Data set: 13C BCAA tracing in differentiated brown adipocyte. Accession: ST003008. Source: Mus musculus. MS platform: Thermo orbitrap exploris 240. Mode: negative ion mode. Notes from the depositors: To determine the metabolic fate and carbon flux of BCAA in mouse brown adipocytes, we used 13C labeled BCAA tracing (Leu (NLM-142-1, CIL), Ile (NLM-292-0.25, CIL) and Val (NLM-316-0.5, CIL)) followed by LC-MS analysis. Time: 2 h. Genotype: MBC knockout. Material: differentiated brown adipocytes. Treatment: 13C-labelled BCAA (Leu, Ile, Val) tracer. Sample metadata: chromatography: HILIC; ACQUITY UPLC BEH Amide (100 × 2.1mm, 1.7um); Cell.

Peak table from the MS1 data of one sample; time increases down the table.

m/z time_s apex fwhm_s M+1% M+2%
114.020 426 1.8e5 5 - -
72.993 426 1.8e5 6 - -
99.009 426 1.6e5 4 - -
325.077 426 1.6e5 3 - -
341.108 426 1.5e5 4 - -
125.024 426 1.4e5 3 - -
282.033 426 1.4e5 4 - -
188.952 426 1.3e5 58 - -
163.025 426 1.3e5 5 - -
365.089 426 1.3e5 3 - -
324.094 426 1.3e5 3 - -
253.056 426 1.2e5 3 - -
184.028 426 1.1e5 6 - -
324.051 426 1.1e5 3 - -
199.001 426 1.1e5 4 - -
113.024 426 1.0e5 4 - -
166.984 426 1.0e5 10 - -
227.005 426 8.6e4 9 - -
130.051 426 8.1e4 4 - -
100.988 426 8.0e4 7 - -
391.021 426 7.6e4 5 - -
258.982 426 7.6e4 5 - -
85.029 426 7.5e4 6 - -
178.054 426 7.5e4 3 - -
105.989 426 7.3e4 7 - -
220.945 426 7.0e4 6 - -
135.076 426 6.8e4 9 - -
208.046 426 6.6e4 10 - -
119.035 427 5.0e5 46 - -
231.062 427 4.6e5 3 - -
116.929 427 2.8e5 13 - -
269.088 427 2.2e5 3 - -
203.086 427 1.6e5 5 - -
78.958 427 1.2e5 5 - -
158.009 427 1.1e5 8 - -
380.059 427 9.9e4 9 - -
190.949 427 7.7e4 37 - -
250.031 427 4.2e5 4 11 -
278.981 427 4.1e5 6 - -
326.110 427 2.5e5 3 - -
416.141 427 2.4e5 5 - -
162.982 427 2.0e5 53 - -
361.007 427 1.5e5 7 - -
332.034 427 1.3e5 3 - -
335.080 427 1.1e5 4 - -
175.061 427 6.5e4 14 - -
317.088 428 9.0e5 3 26 -
337.063 428 8.9e5 3 29 -
261.073 428 7.7e5 3 - -
168.028 428 5.1e5 4 - -
194.906 428 4.9e5 6 - -
136.965 428 4.6e5 9 - -
339.069 428 3.7e5 3 - -
228.049 428 3.7e5 4 - -
245.971 428 3.6e5 3 10 -
103.059 428 3.3e5 4 - -
163.003 428 2.6e5 3 - -
359.044 428 2.4e5 3 - -
181.986 428 2.4e5 4 - -
231.024 428 2.1e5 3 - -
320.011 428 1.9e5 3 - -
150.059 428 1.8e5 3 - -
183.971 428 1.7e5 3 - -
353.036 428 9.9e4 3 - -
147.043 428 9.4e4 4 - -
488.162 428 7.9e4 3 - -
104.063 428 7.2e4 3 - -
230.056 428 7.1e4 4 - -
205.035 428 6.5e4 3 - -
451.114 429 2.7e5 3 - -
336.051 429 1.8e5 5 - -
331.072 429 1.6e5 9 - -
270.073 429 1.1e5 3 - -
98.025 429 1.0e5 13 - -
290.127 429 9.7e4 3 - -
286.051 429 9.0e4 3 - -
201.981 429 8.5e4 3 - -
320.056 429 8.1e4 4 - -
307.115 429 7.1e4 3 - -
195.906 429 7.0e4 6 - -
180.018 429 6.3e4 3 - -
330.040 429 6.3e4 4 - -
244.014 429 6.1e4 4 - -
497.094 430 6.8e5 3 22 20
475.112 430 5.6e5 3 24 27
367.056 430 5.5e5 4 13 -
305.045 430 3.5e5 4 - -
307.075 430 2.4e5 4 - -
321.088 430 2.4e5 5 - -
309.040 430 1.8e5 3 - -
123.902 430 1.8e5 6 - -
272.089 430 1.6e5 3 - -
519.076 430 1.6e5 4 - -
114.936 430 1.4e5 7 - -
442.033 430 1.3e5 3 - -
243.062 430 8.0e4 3 - -
125.900 430 7.6e4 8 - -
292.134 430 7.1e4 3 - -
229.012 430 6.4e4 7 - -
276.030 430 6.3e4 3 - -
673.099 430 6.3e4 3 - -
657.125 431 4.6e5 3 23 -
207.051 431 3.9e5 4 - -
160.025 431 2.1e5 7 - -
679.107 431 1.9e5 4 28 -
344.032 431 1.5e5 4 - -
406.001 431 1.3e5 3 - -
258.073 431 1.0e5 4 - -
404.044 431 7.2e4 3 - -
350.040 432 3.3e5 3 - -
410.061 432 2.4e5 4 - -
432.043 432 1.5e5 3 - -
233.047 432 1.3e5 7 - -
391.054 432 8.3e4 5 - -
413.036 432 6.9e4 5 - -
217.992 432 1.8e5 14 - -
461.096 433 2.6e5 4 15 -
71.014 433 2.5e5 4 - -
289.018 433 2.2e5 4 - -
438.082 433 1.7e5 7 19 -
570.076 433 1.5e5 3 - -
301.066 433 1.2e5 4 - -
462.080 433 9.0e4 5 - -
484.062 433 7.0e4 5 - -
505.060 433 6.8e4 4 - -
136.024 434 8.1e5 7 - -
288.034 434 7.4e5 4 15 4
442.069 434 3.6e5 3 18 11
483.078 434 3.4e5 5 - -
308.992 434 3.3e5 3 13 -
235.992 434 3.2e5 7 9 29
274.025 434 2.4e5 3 - -
313.969 434 2.3e5 4 - -
443.053 434 1.4e5 3 - -
232.940 434 1.4e5 7 - -
303.024 434 1.4e5 3 - -
279.035 434 1.3e5 7 - -
310.016 434 1.2e5 5 - -
133.020 434 1.2e5 5 - -
331.948 434 1.1e5 3 - -
135.040 434 1.1e5 8 - -
327.002 434 8.5e4 7 - -
133.006 434 8.4e4 3 - -
315.965 434 8.1e4 4 - -
638.098 434 7.4e4 3 - -
331.044 434 7.1e4 5 - -
316.962 434 6.7e4 4 - -
357.012 434 6.6e4 6 - -
597.089 434 6.4e4 3 - -
309.032 435 4.6e5 6 13 -
331.014 435 2.4e5 7 17 -
464.051 435 1.8e5 4 21 -
619.070 435 1.4e5 4 24 -
251.989 435 1.1e5 12 - -
486.033 435 8.8e4 4 - -
229.998 435 8.4e4 9 - -
641.053 435 7.8e4 3 - -
231.956 435 7.4e4 5 - -
325.006 435 7.2e4 5 - -
346.987 435 6.7e4 5 - -
214.033 436 4.0e5 10 - -
154.012 436 2.3e5 10 10 -
316.061 436 1.0e5 3 - -
247.971 436 8.1e4 12 - -
413.016 436 6.8e4 7 - -
236.015 437 6.0e5 12 9 -
217.008 437 4.6e5 10 - -
203.031 437 1.5e5 3 - -
305.996 437 6.8e4 12 - -
318.019 437 2.3e5 12 10 -
236.999 437 7.3e4 12 - -
254.991 437 7.1e4 3 - -
273.038 439 7.7e5 3 7 -
172.958 439 4.4e5 5 - -
412.068 439 3.2e5 4 28 -
486.043 439 1.2e5 4 - -
355.041 439 8.1e4 3 - -
825.145 439 7.9e4 3 33 -
410.563 439 7.2e4 3 - -
223.020 442 2.0e5 22 - -
408.015 442 7.3e4 3 - -
381.009 442 6.2e4 20 - -
563.033 442 6.1e4 4 - -
272.054 442 2.3e5 4 - -
386.033 442 2.2e5 3 - -
198.017 442 1.5e5 3 - -
226.996 442 8.0e4 6 - -
294.036 442 7.2e4 4 - -
305.023 443 1.1e5 21 - -
240.036 443 7.1e4 12 - -
146.966 444 2.5e5 11 - -
542.081 444 2.3e5 4 12 -
263.013 444 8.7e4 20 - -
564.063 444 6.8e4 4 - -
143.991 444 6.7e4 18 - -
328.985 444 6.3e4 12 - -
172.958 445 7.0e5 7 - -
246.981 445 1.3e5 21 - -
299.006 445 9.9e4 22 - -
283.029 445 9.1e4 20 - -
534.097 446 2.1e5 3 20 -
258.047 446 1.1e5 13 - -
181.009 446 9.9e4 22 - -
308.056 447 2.5e5 3 - -
258.039 447 1.4e5 3 - -
175.036 447 2.7e5 4 - -
240.871 447 2.0e5 12 - -
238.870 447 1.3e5 12 - -
272.089 447 1.1e5 4 - -
343.069 448 7.6e5 3 12 -
425.072 448 1.7e5 4 - -
237.871 448 1.4e5 12 - -
365.051 448 1.4e5 3 - -
234.872 448 1.3e5 14 - -
236.871 448 7.8e4 12 - -
239.872 448 7.5e4 12 - -
359.043 448 7.0e4 3 - -
507.076 448 7.0e4 3 - -
353.077 449 6.2e5 4 11 -
101.024 449 4.3e5 48 - -
374.066 449 2.7e5 3 - -
242.873 449 8.3e4 12 - -
304.115 450 2.3e5 3 - -
375.059 450 1.5e5 4 - -
399.046 450 8.8e4 3 - -
320.056 450 7.1e4 6 - -
110.985 451 6.8e5 7 - -
192.988 451 1.8e5 7 - -
236.953 451 1.6e5 18 13 -
274.992 451 9.2e4 7 - -
243.099 451 9.2e4 3 - -
296.973 451 6.2e4 7 - -
78.959 452 2.5e5 11 - -
435.085 452 6.8e4 4 - -
235.954 452 9.2e5 17 - -
278.001 452 2.7e5 17 - -
482.145 452 2.1e5 4 17 -
307.115 452 7.5e4 4 - -
210.932 452 6.3e4 14 - -
313.931 453 3.7e5 16 20 10
440.132 453 1.8e5 3 - -
208.935 453 1.5e5 16 - -
225.099 453 1.4e5 4 - -
154.947 453 1.2e5 17 - -
219.563 453 7.0e4 3 - -
172.958 454 8.4e5 8 - -
154.062 454 2.4e5 20 7 -
232.979 454 1.3e5 17 - -
173.957 454 9.1e4 18 - -
232.925 454 8.8e4 7 - -
155.002 455 8.4e5 11 - -
188.020 455 1.1e5 3 - -
196.994 455 1.0e5 17 - -
272.883 456 3.4e5 17 - -
152.023 456 7.2e4 5 - -
563.124 457 8.2e5 3 23 6
537.097 457 4.8e5 3 - -
314.965 457 4.0e5 5 - -
85.029 457 3.3e5 5 - -
111.009 457 3.3e5 5 - -
312.856 457 2.8e5 3 - -
130.023 457 2.8e5 5 - -
200.945 457 2.4e5 3 - -
310.855 457 2.0e5 9 - -
306.857 457 1.8e5 5 - -
191.020 457 1.6e5 3 - -
308.855 457 1.2e5 6 - -
311.856 457 1.2e5 3 - -
428.059 457 1.2e5 4 - -
314.858 457 1.2e5 3 - -
350.883 457 1.1e5 5 - -
282.948 457 9.9e4 7 - -
112.012 457 6.9e4 5 - -
181.938 457 6.5e4 5 - -
189.030 457 6.4e4 5 - -
86.033 457 6.4e4 5 - -
251.980 457 6.3e4 3 - -
161.046 457 3.6e5 56 - -
444.023 457 3.2e5 5 - -
661.091 457 2.0e5 3 - -
238.892 457 1.7e5 5 - -
429.058 457 1.5e5 3 - -
178.963 457 1.0e5 6 - -
218.944 457 1.0e5 4 - -
281.058 457 8.4e4 4 - -
466.005 457 8.2e4 5 - -
314.877 458 7.8e5 3 - -
336.859 458 5.1e5 4 - -
98.964 458 2.2e5 4 - -
97.959 458 2.0e5 4 - -
175.937 458 1.8e5 4 - -
218.905 458 1.7e5 3 - -
232.883 458 1.4e5 4 - -
416.022 458 1.2e5 74 - -
203.074 458 8.9e4 4 - -
491.015 458 6.3e4 62 - -
302.534 459 4.6e5 4 24 -
726.024 459 3.0e5 4 - -
330.892 459 1.2e5 4 - -
254.911 459 1.1e5 4 - -
253.914 459 8.9e4 4 - -
641.091 459 7.9e4 12 - -
193.045 459 6.2e4 5 - -
251.959 460 6.4e5 3 - -
145.042 460 5.0e5 6 - -
252.943 460 4.2e5 4 - -
270.925 460 4.1e5 3 - -
143.035 460 4.1e5 6 8 -
628.057 460 3.6e5 3 27 -
101.052 460 1.6e5 5 - -
125.024 460 1.3e5 6 - -
99.045 460 1.3e5 5 - -
270.970 460 1.2e5 3 - -
127.031 460 1.1e5 6 - -
348.902 460 9.9e4 3 - -
748.006 460 9.8e4 4 - -
279.954 460 9.8e4 4 - -
402.028 460 9.2e4 5 - -
312.973 460 6.1e4 5 - -
270.932 461 4.1e5 3 - -
352.045 461 3.9e5 3 - -
261.002 461 3.3e5 3 - -
153.991 461 2.4e5 7 - -
305.028 461 2.2e5 3 - -
309.856 461 1.9e5 9 - -
496.074 461 1.8e5 5 - -
312.856 461 1.8e5 6 - -
400.971 461 1.7e5 3 - -
326.005 461 1.4e5 3 - -
303.012 461 1.2e5 4 - -
258.986 461 1.2e5 3 - -
402.986 461 1.2e5 3 - -
323.989 461 8.9e4 3 - -
231.968 461 7.9e4 3 - -
348.909 461 6.6e4 3 - -
155.002 462 8.9e5 6 - -
88.988 462 7.6e5 8 - -
341.004 462 6.1e5 3 - -
343.020 462 5.2e5 3 - -
168.991 462 5.0e5 4 - -
248.984 462 3.8e5 4 - -
96.970 462 3.4e5 4 - -
246.968 462 2.7e5 4 - -
760.069 462 2.1e5 3 34 -
338.988 462 2.0e5 3 - -
154.975 462 1.5e5 6 - -
834.116 462 1.4e5 3 - -
324.946 462 1.3e5 3 - -
253.010 462 1.2e5 8 - -
305.045 462 1.2e5 7 - -
782.052 462 1.1e5 3 - -
385.013 462 1.1e5 3 - -
353.029 462 1.1e5 4 - -
308.978 462 1.0e5 4 - -
232.952 462 7.9e4 5 - -
304.044 462 7.9e4 2 - -
619.070 462 6.5e4 4 - -
234.002 462 6.1e4 3 - -
540.054 462 7.1e5 3 17 -
744.105 462 6.0e5 3 28 -
226.996 462 5.7e5 3 - -
535.037 462 4.4e5 3 - -
337.035 462 3.2e5 4 - -
662.604 462 1.8e5 3 - -
424.049 462 1.5e5 3 - -
235.992 462 1.4e5 6 - -
684.085 462 1.3e5 3 - -
856.098 462 7.5e4 3 - -
321.088 462 7.1e4 17 - -
784.098 462 6.6e4 4 - -
236.988 463 6.4e5 6 6 3
377.066 463 4.6e5 3 - -
191.020 463 2.3e5 6 - -
179.038 463 1.5e5 28 - -
232.925 463 1.1e5 7 - -
356.881 463 6.9e4 6 - -
310.994 463 6.1e4 3 - -
132.030 464 4.8e5 10 8 -
210.972 464 9.2e4 39 - -
290.100 464 9.1e4 4 - -
189.052 465 6.1e5 3 - -
415.062 465 4.6e5 3 - -
138.980 465 2.9e5 11 - -
236.953 465 2.0e5 7 12 -
196.074 465 1.4e5 9 - -
497.065 465 1.4e5 3 - -
240.871 465 1.1e5 9 - -
220.983 466 8.5e4 5 - -
172.958 467 9.3e5 6 - -
313.931 467 3.8e5 4 - -
278.001 467 2.9e5 5 - -
208.935 467 2.1e5 4 - -
223.020 467 1.6e5 7 - -
232.979 467 1.5e5 6 - -
154.947 467 1.2e5 6 - -
196.994 467 1.1e5 7 - -
146.966 467 1.1e5 5 - -
299.006 467 8.7e4 7 - -
181.009 467 7.6e4 7 - -
210.932 467 7.5e4 4 - -
